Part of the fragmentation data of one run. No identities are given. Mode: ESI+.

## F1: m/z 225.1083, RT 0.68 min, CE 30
strong (>30%): 119.0190 142.0349 160.0455 161.0659 179.0763
medium (5-30%): 101.0087 124.0247 137.0295 164.9297
weak (<5%): 70.9254 92.1035 95.0859 110.9526 114.0914 179.0405 184.0821

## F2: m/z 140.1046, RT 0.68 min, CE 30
strong (>30%): 74.0972 98.9758 98.9847 116.9726 116.9861 140.1047
medium (5-30%): 56.9656 57.9357 74.0465 92.1005 92.1058 97.0503 99.9629 111.0654 114.0891 134.9969

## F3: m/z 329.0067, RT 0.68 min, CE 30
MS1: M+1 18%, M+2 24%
strong (>30%): 104.9928
medium (5-30%): 78.9563 92.1013 186.9126 247.0038

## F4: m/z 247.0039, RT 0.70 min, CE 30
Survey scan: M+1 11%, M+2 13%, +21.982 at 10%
strong (>30%): 104.9927
medium (5-30%): 82.9459 92.1032 164.9300

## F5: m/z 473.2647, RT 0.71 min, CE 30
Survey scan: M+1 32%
strong (>30%): 59.0612
medium (5-30%): 75.8960 92.1020 163.2105 251.1502 353.1056 407.2723

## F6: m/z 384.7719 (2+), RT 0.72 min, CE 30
strong (>30%): 102.0918 384.7716
medium (5-30%): 54.5582 59.2707 99.1807 196.3789 198.4411 217.1136 606.9843 634.5845 685.9819

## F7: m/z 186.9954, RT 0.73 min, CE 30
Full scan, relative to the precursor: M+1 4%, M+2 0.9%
strong (>30%): 104.9927
weak (<5%): 98.9848

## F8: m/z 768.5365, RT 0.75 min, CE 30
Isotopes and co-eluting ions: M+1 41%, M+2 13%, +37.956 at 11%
strong (>30%): 99.6046 102.0914 117.2423 355.9519

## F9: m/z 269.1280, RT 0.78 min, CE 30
strong (>30%): 104.9927
medium (5-30%): 186.9953
weak (<5%): 107.0496

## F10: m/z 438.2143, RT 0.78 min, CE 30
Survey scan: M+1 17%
strong (>30%): 67.1878 74.7439 82.8127 92.1014 102.8839 356.8894

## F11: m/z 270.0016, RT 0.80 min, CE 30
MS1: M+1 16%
strong (>30%): 104.9927 105.9962
medium (5-30%): 66.8941 71.0243 92.1044 111.8490 128.9195 250.2473

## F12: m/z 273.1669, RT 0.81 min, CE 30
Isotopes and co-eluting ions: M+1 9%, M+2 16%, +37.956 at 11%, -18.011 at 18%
strong (>30%): 273.1666
medium (5-30%): 85.7333 88.2131 149.2601 174.8930 202.3767 223.1207

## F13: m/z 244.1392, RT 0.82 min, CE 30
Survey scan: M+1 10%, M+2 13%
strong (>30%): 119.0191 137.0293 142.0347 161.0657 179.0761
medium (5-30%): 101.0086 124.0244 160.0455 179.0401 184.0819
weak (<5%): 60.0429 104.8601 143.0555 210.8118

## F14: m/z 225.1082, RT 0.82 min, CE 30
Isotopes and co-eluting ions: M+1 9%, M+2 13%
strong (>30%): 119.0191 142.0349 161.0658
medium (5-30%): 101.0089 124.0243 137.0294 160.0452 179.0763
weak (<5%): 74.9270 82.9984 92.1010 92.1060 164.9287 179.0383 184.0818

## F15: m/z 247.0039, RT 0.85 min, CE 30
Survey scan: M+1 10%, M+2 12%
strong (>30%): 104.9928
medium (5-30%): 75.8721 82.9459 126.1008

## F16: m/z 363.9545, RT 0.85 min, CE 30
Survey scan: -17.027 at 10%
strong (>30%): 104.9926
medium (5-30%): 56.0417 62.9527 92.1032 228.7654 297.1542 323.1588 352.9978

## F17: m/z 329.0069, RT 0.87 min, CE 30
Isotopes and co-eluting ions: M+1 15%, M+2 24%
strong (>30%): 92.1025 104.9925
medium (5-30%): 59.0611 80.1127

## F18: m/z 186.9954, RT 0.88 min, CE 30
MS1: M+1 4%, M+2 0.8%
strong (>30%): 104.9926
weak (<5%): 98.9845 103.7640

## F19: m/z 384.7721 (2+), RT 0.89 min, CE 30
strong (>30%): 102.0919 384.7695
medium (5-30%): 61.8717 71.3196 92.1047 122.6669 126.2184 164.1823 184.1275 202.1074 226.8134 343.7687 458.3856

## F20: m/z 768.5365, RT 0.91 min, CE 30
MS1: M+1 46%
strong (>30%): 102.0920 148.1025 176.1691 180.9158 184.1694 385.2673 768.5281

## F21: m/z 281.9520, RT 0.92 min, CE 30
strong (>30%): 92.1007 92.1055 104.9929 198.9853
medium (5-30%): 242.1844 267.9333

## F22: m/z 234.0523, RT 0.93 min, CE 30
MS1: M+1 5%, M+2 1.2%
strong (>30%): 133.0047 133.9884 174.0304 175.0148 192.0415
medium (5-30%): 59.0612 91.9427 92.1003 92.1052 151.0157 151.9985 157.0044 175.9990 194.0095
weak (<5%): 55.0824

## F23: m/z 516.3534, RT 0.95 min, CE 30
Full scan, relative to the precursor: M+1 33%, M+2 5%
strong (>30%): 163.1122 219.1742 249.1479
medium (5-30%): 127.8759 226.7650 253.2888 258.1405 292.7901 497.8198

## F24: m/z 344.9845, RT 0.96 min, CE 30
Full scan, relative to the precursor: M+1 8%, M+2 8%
strong (>30%): 104.9927
medium (5-30%): 90.0122 92.1025 222.9405 262.9805 291.7138

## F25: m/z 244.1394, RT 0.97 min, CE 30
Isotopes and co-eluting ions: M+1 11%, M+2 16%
strong (>30%): 119.0191 137.0294 142.0350 161.0657 179.0761
medium (5-30%): 101.0088 124.0248 143.0553 160.0450 161.0299 184.0824
weak (<5%): 53.0305 79.0991 80.0034 138.0190 161.0457 179.0413 179.9776 202.0926

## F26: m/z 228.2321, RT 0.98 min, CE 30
strong (>30%): 104.9927 228.2325
medium (5-30%): 69.0706 88.8787 95.0860 104.9534 145.0092 223.2841

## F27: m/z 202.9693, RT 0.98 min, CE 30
strong (>30%): 119.0191 137.0293
medium (5-30%): 77.0490 92.1025 101.0087 120.9658 161.0659 169.9182 179.0761 179.9781 192.8590

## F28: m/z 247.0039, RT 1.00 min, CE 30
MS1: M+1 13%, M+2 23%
strong (>30%): 104.9925
medium (5-30%): 53.4483 95.6738 214.0244

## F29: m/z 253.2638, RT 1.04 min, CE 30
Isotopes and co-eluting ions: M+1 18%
strong (>30%): 253.2635
weak (<5%): 73.0490 75.0606 83.0860 92.1030

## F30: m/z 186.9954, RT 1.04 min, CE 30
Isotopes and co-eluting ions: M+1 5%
strong (>30%): 104.9926
medium (5-30%): 92.1036 98.9847 105.8599 130.1043 140.9955
weak (<5%): 70.8915

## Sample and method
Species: Homo sapiens
Acquired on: Thermo Q Exactive Orbitrap
Extract: MeOH:MeCN:H2O (5:3:2)
Material: cultured CD34+-derived reticulocytes
Method: lipidomics, positive mode
Dataset: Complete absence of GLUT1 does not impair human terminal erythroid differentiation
